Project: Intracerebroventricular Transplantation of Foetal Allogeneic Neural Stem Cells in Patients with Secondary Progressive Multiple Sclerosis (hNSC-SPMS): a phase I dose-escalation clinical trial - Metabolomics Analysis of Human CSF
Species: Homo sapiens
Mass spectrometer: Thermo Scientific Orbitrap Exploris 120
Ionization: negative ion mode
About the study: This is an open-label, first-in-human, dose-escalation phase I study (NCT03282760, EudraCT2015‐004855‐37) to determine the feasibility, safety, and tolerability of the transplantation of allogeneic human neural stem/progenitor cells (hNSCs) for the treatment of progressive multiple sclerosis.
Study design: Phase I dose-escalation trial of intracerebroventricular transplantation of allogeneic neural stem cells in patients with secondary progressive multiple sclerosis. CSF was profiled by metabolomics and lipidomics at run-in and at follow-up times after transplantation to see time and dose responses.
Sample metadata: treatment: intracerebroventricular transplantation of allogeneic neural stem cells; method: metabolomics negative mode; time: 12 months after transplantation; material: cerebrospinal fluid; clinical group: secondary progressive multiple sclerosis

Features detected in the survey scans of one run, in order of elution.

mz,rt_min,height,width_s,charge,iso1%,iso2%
536.9338,0.59,1.7e5,2,1,50,38
310.9532,0.59,1.3e5,2,-,-,-
168.9993,0.59,1.3e5,3,-,-,-
424.9017,0.59,1.2e5,2,-,-,-
447.9587,0.59,1.1e5,2,-,-,-
241.8937,0.59,9.8e4,2,-,-,-
425.0031,0.59,9.7e4,3,-,-,-
276.8423,0.59,7.6e4,2,-,-,-
247.4382,0.59,7.2e4,2,-,-,-
350.8100,0.59,7.2e4,2,-,-,-
158.9598,0.59,6.7e4,2,-,-,-
196.9232,0.59,3.4e5,4,-,-,-
346.9023,0.59,3.1e5,3,-,-,-
442.8743,0.59,3.1e5,2,-,-,-
348.8145,0.59,1.3e5,2,-,-,-
358.0450,0.59,1.2e5,3,-,-,-
444.8696,0.59,1.1e5,1,-,-,-
218.9053,0.59,8.0e4,2,-,-,-
460.9484,0.59,7.6e4,2,-,-,-
160.9391,0.59,6.8e4,3,-,-,-
248.9785,0.60,2.3e5,1,-,-,-
330.8419,0.60,1.7e5,3,-,-,-
420.9938,0.60,1.4e5,3,-,-,-
135.8948,0.60,5.1e5,3,-,-,-
254.9817,0.60,4.7e5,4,-,-,-
293.0450,0.60,3.8e5,5,1,12,-
137.8918,0.60,1.7e5,4,-,-,-
217.0162,0.60,1.5e5,3,-,-,-
525.1755,0.60,1.2e5,2,-,-,-
436.0485,0.60,1.2e5,5,-,-,-
189.4947,0.60,1.1e5,4,-,-,-
168.9142,0.60,1.1e5,2,-,-,-
196.9317,0.60,1.0e5,2,-,-,-
287.8219,0.60,8.7e4,1,-,-,-
304.0788,0.60,8.4e4,2,-,-,-
192.8488,0.60,7.7e4,2,-,-,-
405.0162,0.60,7.3e4,1,-,-,-
284.9123,0.60,9.4e5,4,1,12,-
98.9559,0.60,8.3e5,5,-,-,-
216.9094,0.60,7.4e5,4,-,-,-
101.0244,0.60,6.6e5,3,-,-,-
133.0143,0.60,4.9e5,3,-,-,-
264.9433,0.60,4.8e5,2,-,-,-
178.9051,0.60,4.4e5,4,-,-,-
188.8564,0.60,4.2e5,3,-,-,-
206.8605,0.60,3.8e5,3,-,-,-
259.0225,0.60,2.4e5,4,-,-,-
156.9158,0.60,2.1e5,3,-,-,-
189.8543,0.60,1.8e5,2,-,-,-
283.9193,0.60,1.8e5,3,-,-,-
271.0572,0.60,1.6e5,6,-,-,-
180.9024,0.60,1.3e5,2,-,-,-
286.8239,0.60,1.1e5,2,-,-,-
220.9158,0.60,8.5e4,4,-,-,-
229.0466,0.60,7.6e4,4,-,-,-
170.9113,0.60,7.3e4,1,-,-,-
285.0729,0.61,1.1e6,6,1,12,-
260.0776,0.61,8.4e5,5,1,13,-
174.0409,0.61,5.6e5,3,-,-,-
154.9188,0.61,5.0e5,4,-,-,-
194.0273,0.61,3.5e5,3,-,-,-
289.0678,0.61,3.4e5,5,-,-,-
261.0728,0.61,1.6e5,4,-,-,-
170.8837,0.61,1.6e5,3,-,-,-
266.9404,0.61,1.5e5,4,-,-,-
270.8480,0.61,1.4e5,1,-,-,-
209.0127,0.61,1.4e5,3,-,-,-
247.0571,0.61,1.3e5,3,-,-,-
276.1087,0.61,8.2e4,3,-,-,-
311.0746,0.61,7.8e4,2,-,-,-
242.0670,0.61,4.1e5,6,-,-,-
481.6596,0.61,4.0e5,6,-,-,-
154.9987,0.61,3.3e5,3,-,-,-
188.0565,0.61,2.6e5,4,-,-,-
221.0124,0.61,1.7e5,3,-,-,-
268.8511,0.61,1.7e5,2,-,-,-
97.9595,0.61,1.5e5,4,-,-,-
171.0412,0.61,1.2e5,4,-,-,-
210.0286,0.61,1.1e5,3,-,-,-
335.0429,0.61,1.1e5,1,-,-,-
192.8798,0.61,9.6e4,1,-,-,-
304.9411,0.61,8.6e4,4,-,-,-
322.0603,0.61,7.2e4,5,-,-,-
91.0286,0.61,6.9e4,1,-,-,-
126.9051,0.61,6.8e4,2,-,-,-
92.9280,0.62,9.9e5,2,-,-,-
283.9141,0.62,8.0e5,4,-,-,-
132.9368,0.62,3.8e5,3,-,-,-
599.1943,0.62,3.7e5,5,1,23,-
209.0302,0.62,3.3e5,3,-,-,-
573.1085,0.62,3.1e5,5,1,59,-
208.8574,0.62,3.1e5,3,-,-,-
285.9110,0.62,3.1e5,4,-,-,-
264.9055,0.62,1.7e5,4,-,-,-
543.1590,0.62,1.7e5,3,-,-,-
367.2435,0.62,1.0e5,4,-,-,-
326.0651,0.62,9.5e4,2,-,-,-
252.0183,0.62,9.1e4,5,-,-,-
131.0350,0.62,8.9e4,5,-,-,-
241.0119,0.62,4.5e5,3,-,-,-
333.0594,0.62,4.2e5,3,-,-,-
645.1302,0.62,3.2e5,4,-,-,-
128.0354,0.62,2.3e5,3,-,-,-
98.9668,0.62,1.5e5,2,-,-,-
275.1250,0.62,1.5e5,2,-,-,-
189.0404,0.62,1.4e5,2,-,-,-
82.9719,0.62,9.5e4,1,-,-,-
144.0303,0.62,8.3e4,2,-,-,-
497.0929,0.63,9.4e5,4,1,29,42
571.1117,0.63,5.3e5,5,-,-,-
137.0341,0.63,2.8e5,3,-,-,-
189.0042,0.63,2.3e5,3,-,-,-
839.3382,0.63,1.5e5,1,-,-,-
785.0024,0.63,1.2e5,1,-,-,-
310.1031,0.63,8.1e4,2,-,-,-
161.0456,0.63,7.4e5,4,-,-,-
231.0987,0.63,5.2e5,2,-,-,-
558.1675,0.63,4.0e5,3,-,-,-
286.9088,0.63,3.8e5,4,-,-,-
88.9880,0.63,3.4e5,2,-,-,-
248.0235,0.63,3.3e5,3,-,-,-
146.0459,0.63,3.0e5,2,-,-,-
117.0194,0.63,2.7e5,4,-,-,-
204.0335,0.63,2.1e5,2,-,-,-
344.0753,0.63,1.9e5,3,-,-,-
130.0228,0.63,1.9e5,3,-,-,-
836.0102,0.63,1.8e5,3,-,-,-
695.3328,0.63,1.7e5,1,-,-,-
289.1154,0.63,1.4e5,3,-,-,-
72.9931,0.63,1.2e5,4,-,-,-
425.0711,0.63,9.7e4,3,-,-,-
838.6726,0.63,9.4e4,2,-,-,-
373.0999,0.63,8.1e4,2,-,-,-
123.9494,0.63,7.8e4,2,-,-,-
274.1045,0.64,1.3e6,3,1,11,-
85.0294,0.64,1.1e6,3,-,-,-
205.0353,0.64,9.1e5,3,-,-,-
171.0065,0.64,8.7e5,2,-,-,-
147.0299,0.64,8.5e5,3,-,-,-
75.0088,0.64,8.1e5,3,-,-,-
70.9461,0.64,3.5e5,2,-,-,-
179.9030,0.64,3.0e5,4,-,-,-
195.9760,0.64,2.8e5,2,-,-,-
694.0018,0.64,2.0e5,2,-,-,-
355.0882,0.64,1.9e5,3,-,-,-
180.9006,0.64,1.9e5,3,-,-,-
290.0883,0.64,1.8e5,3,-,-,-
225.0616,0.64,1.7e5,2,-,-,-
197.9733,0.64,1.6e5,3,-,-,-
199.8050,0.64,1.6e5,3,-,-,-
261.0286,0.64,1.4e5,2,-,-,-
543.6605,0.64,1.4e5,1,-,-,-
288.7783,0.64,1.4e5,3,-,-,-
695.9980,0.64,1.3e5,2,-,-,-
500.3208,0.64,8.7e4,1,-,-,-
164.8378,0.64,1.4e6,3,-,-,-
179.0561,0.64,1.0e6,2,-,-,-
202.0722,0.64,7.6e5,3,-,-,-
267.0722,0.64,7.5e5,2,1,15,-
149.0455,0.64,6.2e5,2,-,-,-
193.0352,0.64,5.6e5,2,-,-,-
197.8080,0.64,3.5e5,3,-,-,-
132.0303,0.64,3.0e5,2,-,-,-
195.8109,0.64,3.0e5,3,-,-,-
259.0130,0.64,2.9e5,2,-,-,-
647.1280,0.64,2.5e5,2,1,47,-
87.9726,0.64,2.4e5,2,-,-,-
837.3413,0.64,2.4e5,1,-,-,-
193.9788,0.64,2.4e5,2,-,-,-
302.0994,0.64,2.3e5,5,-,-,-
80.9749,0.64,2.1e5,4,-,-,-
836.6748,0.64,2.0e5,1,-,-,-
236.0676,0.64,2.0e5,2,-,-,-
572.1119,0.64,1.9e5,4,-,-,-
211.0012,0.64,1.8e5,3,-,-,-
482.1610,0.64,1.8e5,2,-,-,-
245.1144,0.64,1.8e5,3,-,-,-
396.1147,0.64,1.5e5,3,-,-,-
840.0024,0.64,1.5e5,2,-,-,-
462.9896,0.64,1.3e5,1,-,-,-
78.9591,0.64,1.1e5,3,-,-,-
766.0032,0.64,1.0e5,2,-,-,-
501.0865,0.64,8.3e4,3,-,-,-
142.9729,0.65,4.0e5,2,-,-,-
140.9759,0.65,4.0e5,3,-,-,-
72.9431,0.65,3.6e5,2,-,-,-
170.8296,0.65,3.5e5,1,-,-,-
838.0047,0.65,3.0e5,2,-,-,-
307.1147,0.65,2.8e5,3,-,-,-
254.0783,0.65,2.2e5,3,-,-,-
296.0380,0.65,2.0e5,1,-,-,-
423.0739,0.65,1.9e5,4,-,-,-
169.8316,0.65,1.7e5,3,-,-,-
632.2044,0.65,1.5e5,1,-,-,-
719.1493,0.65,1.3e5,3,-,-,-
177.0406,0.65,1.3e5,3,-,-,-
170.8333,0.65,6.7e5,1,-,-,-
168.8361,0.65,4.2e5,1,-,-,-
172.8302,0.65,3.9e5,1,-,-,-
172.8321,0.65,1.1e5,1,-,-,-
204.8253,0.65,9.1e5,1,-,-,-
532.6104,0.66,6.0e5,1,-,-,-
115.0037,0.66,4.3e5,1,-,-,-
735.4656,0.66,1.5e6,1,-,-,-
854.3787,0.66,1.4e6,1,-,-,-
852.3817,0.66,1.4e6,1,-,-,-
646.5308,0.66,1.2e6,1,-,-,-
708.4834,0.66,1.1e6,1,1,63,-
734.4671,0.66,1.1e6,1,-,-,-
675.5101,0.66,1.1e6,1,-,-,-
707.4848,0.66,1.0e6,1,-,-,-
508.6236,0.66,1.0e6,1,-,-,-
706.4865,0.66,9.9e5,1,-,-,-
390.7093,0.66,9.2e5,1,-,-,-
587.5735,0.66,9.2e5,1,-,-,-
674.5115,0.66,8.9e5,1,-,-,-
740.4585,0.66,8.3e5,1,-,-,-
645.5325,0.66,6.3e5,1,-,-,-
450.6651,0.66,4.1e5,1,-,-,-
972.2921,0.66,3.8e5,1,-,-,-
824.4002,0.67,1.3e6,1,-,-,-
332.7508,0.67,1.2e6,1,-,-,-
825.3994,0.67,1.1e6,1,1,61,-
286.7720,0.67,1.1e6,1,-,-,-
624.5407,0.67,1.0e6,1,-,-,-
682.4996,0.67,1.0e6,1,-,-,-
768.4392,0.67,8.9e5,1,-,-,-
282.7779,0.67,8.8e5,1,-,-,-
912.3377,0.67,8.0e5,1,-,-,-
458.6508,0.67,7.6e5,1,-,-,-
883.3577,0.67,7.6e5,1,-,-,-
856.3752,0.67,6.9e5,1,-,-,-
850.3846,0.67,6.6e5,1,-,-,-
626.5372,0.67,6.5e5,1,-,-,-
156.8778,0.67,6.0e5,1,-,-,-
970.2950,0.67,5.6e5,1,-,-,-
516.6095,0.67,5.5e5,1,-,-,-
568.5795,0.67,5.3e5,1,-,-,-
520.6036,0.67,5.2e5,1,-,-,-
687.4915,0.67,4.9e5,1,-,-,-
192.9885,0.67,3.8e5,2,-,-,-
510.6204,0.67,3.4e5,1,-,-,-
124.9914,0.67,6.9e5,1,-,-,-
260.9791,0.67,6.7e5,1,-,-,-
262.9762,0.67,5.5e5,1,-,-,-
108.9020,0.67,5.0e5,1,-,-,-
218.8741,0.68,7.0e5,1,-,-,-
205.0175,0.68,6.9e5,2,-,-,-
499.0398,0.68,1.4e6,1,-,-,-
189.0404,0.68,1.3e6,1,-,-,-
213.0172,0.68,1.2e6,1,-,-,-
267.0721,0.68,1.1e6,1,-,-,-
350.9631,0.68,8.8e5,1,-,-,-
177.0404,0.68,8.3e5,2,-,-,-
219.0454,0.68,6.9e5,1,-,-,-
581.0432,0.68,5.9e5,1,-,-,-
74.9619,0.68,5.3e5,1,-,-,-
275.0541,0.68,3.8e5,1,-,-,-
320.9711,0.69,1.5e6,1,-,-,-
537.0167,0.69,1.4e6,1,-,-,-
550.9491,0.69,1.3e6,1,-,-,-
267.0462,0.69,1.2e6,1,-,-,-
484.9774,0.69,1.1e6,1,-,-,-
187.0379,0.69,1.1e6,1,-,-,-
325.1252,0.69,1.1e6,1,-,-,-
391.0711,0.69,9.9e5,1,-,-,-
349.0492,0.69,9.8e5,1,-,-,-
715.0381,0.69,9.7e5,1,-,-,-
309.0682,0.69,9.3e5,2,-,-,-
403.0833,0.69,8.7e5,1,-,-,-
619.0196,0.69,7.8e5,1,-,-,-
632.9518,0.69,6.9e5,1,-,-,-
714.9550,0.69,6.5e5,1,-,-,-
358.9949,0.69,5.9e5,1,-,-,-
404.9712,0.69,5.7e5,1,-,-,-
440.9981,0.69,5.0e5,2,-,-,-
200.0541,0.69,4.5e5,1,-,-,-
125.0244,0.69,3.8e5,1,-,-,-
523.0013,0.69,3.7e5,1,-,-,-
276.9918,0.69,3.5e5,2,-,-,-
388.9585,0.69,3.4e5,1,-,-,-
159.0299,0.69,3.3e5,1,-,-,-
357.0155,0.69,2.8e5,2,-,-,-
649.0303,0.69,2.5e5,3,-,-,-
131.0350,0.69,1.5e6,3,-,-,-
212.0653,0.69,1.3e6,1,-,-,-
130.0622,0.69,1.0e6,1,-,-,-
88.0404,0.69,9.9e5,1,-,-,-
130.0510,0.69,8.0e5,1,-,-,-
235.0200,0.69,6.3e5,1,-,-,-
118.0510,0.69,5.9e5,2,-,-,-
473.0742,0.69,5.4e5,1,-,-,-
213.0494,0.69,5.0e5,1,-,-,-
495.0562,0.69,4.7e5,1,-,-,-
724.9846,0.69,4.4e5,1,-,-,-
294.0685,0.69,4.3e5,1,-,-,-
343.0620,0.69,4.1e5,1,-,-,-
133.0507,0.69,3.1e5,2,-,-,-
567.0062,0.69,3.0e5,3,-,-,-
507.0682,0.69,1.9e5,1,-,-,-
154.0622,0.69,1.1e6,2,-,-,-
121.0507,0.69,8.7e5,1,-,-,-
331.0500,0.69,4.4e5,2,-,-,-
413.0530,0.69,3.6e5,2,-,-,-
317.0232,0.69,3.5e5,1,-,-,-
327.0046,0.69,3.2e5,2,-,-,-
579.0390,0.69,1.8e5,2,-,-,-
249.0469,0.70,5.1e5,2,-,-,-
245.0019,0.70,3.1e5,2,-,-,-
111.0088,0.70,1.5e6,1,-,-,-
165.0769,0.70,1.3e6,1,-,-,-
85.0295,0.70,1.2e6,2,-,-,-
245.0642,0.70,1.1e6,1,-,-,-
131.0714,0.70,1.1e6,1,-,-,-
233.0303,0.70,1.0e6,1,-,-,-
226.9964,0.70,9.4e5,1,-,-,-
197.0431,0.70,9.3e5,2,-,-,-
148.0438,0.70,7.1e5,1,-,-,-
233.0779,0.70,7.0e5,1,-,-,-
135.0313,0.70,7.0e5,1,-,-,-
73.0295,0.70,6.0e5,2,-,-,-
83.0139,0.70,4.1e5,2,-,-,-
194.9886,0.70,3.8e5,2,-,-,-
157.0871,0.70,3.1e5,1,-,-,-
184.0591,0.70,3.0e5,2,-,-,-
183.0275,0.70,2.9e5,3,-,-,-
267.1085,0.70,2.3e5,1,-,-,-
600.9709,0.71,7.9e5,6,-,-,-
145.0142,0.71,7.7e5,1,-,-,-
353.0725,0.71,6.3e5,1,-,-,-
241.0120,0.71,5.7e5,1,-,-,-
337.0154,0.71,5.0e5,2,-,-,-
590.9886,0.71,2.6e5,4,-,-,-
98.0248,0.71,2.4e5,7,-,-,-
556.9633,0.71,2.2e5,2,-,-,-
452.9958,0.71,2.0e5,2,-,-,-
740.9792,0.71,1.8e5,2,-,-,-
696.9524,0.71,1.6e5,2,-,-,-
166.9938,0.71,1.5e6,7,-,-,-
478.9749,0.71,1.3e6,8,-,-,-
560.9779,0.71,1.1e6,9,1,20,-
314.9687,0.71,1.0e6,7,-,-,-
246.0747,0.71,7.7e5,2,-,-,-
264.0159,0.71,7.2e5,7,-,-,-
467.0112,0.71,6.2e5,4,-,-,-
370.9923,0.71,4.6e5,3,-,-,-
272.9581,0.71,4.6e5,5,-,-,-
167.0438,0.71,4.2e5,3,-,-,-
221.0020,0.71,4.2e5,4,-,-,-
567.0274,0.71,4.2e5,3,-,-,-
502.9359,0.71,3.8e5,6,-,-,-
682.9741,0.71,3.4e5,8,-,-,-
525.0167,0.71,3.3e5,4,-,-,-
74.0248,0.71,3.2e5,5,-,-,-
304.9399,0.71,2.6e5,4,-,-,-
546.9623,0.71,2.5e5,3,-,-,-
577.0096,0.71,2.5e5,3,-,-,-
654.9790,0.71,2.3e5,3,-,-,-
672.9913,0.71,2.2e5,5,-,-,-
221.0667,0.71,2.1e5,3,-,-,-
360.9637,0.71,1.4e5,2,-,-,-
248.9968,0.72,1.2e6,7,-,-,-
518.9674,0.72,8.0e5,7,-,-,-
354.9611,0.72,7.8e5,4,-,-,-
495.0061,0.72,7.4e5,9,-,-,-
182.0128,0.72,6.0e5,8,-,-,-
666.9424,0.72,5.3e5,8,-,-,-
128.0046,0.72,4.5e5,9,-,-,-
288.9894,0.72,3.9e5,4,-,-,-
124.0016,0.72,3.1e5,7,-,-,-
596.9369,0.72,3.0e5,4,-,-,-
712.9837,0.72,2.7e5,3,-,-,-
316.9844,0.72,2.3e5,4,-,-,-
630.9808,0.72,2.1e5,3,-,-,-
241.0565,0.72,1.7e5,2,-,-,-
400.9818,0.72,1.7e5,2,-,-,-
490.9725,0.72,5.9e5,4,-,-,-
408.9693,0.72,4.4e5,4,-,-,-
572.9756,0.72,4.2e5,4,-,-,-
509.9437,0.72,2.8e5,7,-,-,-
542.9287,0.72,2.6e5,8,-,-,-
870.9397,0.72,2.1e5,3,-,-,-
398.9875,0.72,1.9e5,6,-,-,-
161.1004,0.72,1.8e5,4,-,-,-
342.9976,0.72,1.6e5,3,-,-,-
93.0204,0.72,1.4e5,3,-,-,-
436.9643,0.73,8.1e5,7,-,-,-
566.4704,0.73,3.7e5,6,-,-,-
582.9220,0.73,2.6e5,5,-,-,-
549.0147,0.73,2.3e5,4,-,-,-
706.9346,0.73,2.3e5,8,-,-,-
338.9298,0.73,1.5e5,2,-,-,-
182.9887,0.73,1.2e6,7,-,-,-
232.9656,0.73,1.1e6,10,-,-,-
908.9175,0.73,4.7e5,7,-,-,-
326.9663,0.73,4.1e5,5,-,-,-
558.4550,0.73,3.5e5,6,-,-,-
544.9637,0.73,3.3e5,5,-,-,-
565.9402,0.73,3.2e5,6,-,-,-
894.9023,0.73,2.9e5,3,-,-,-
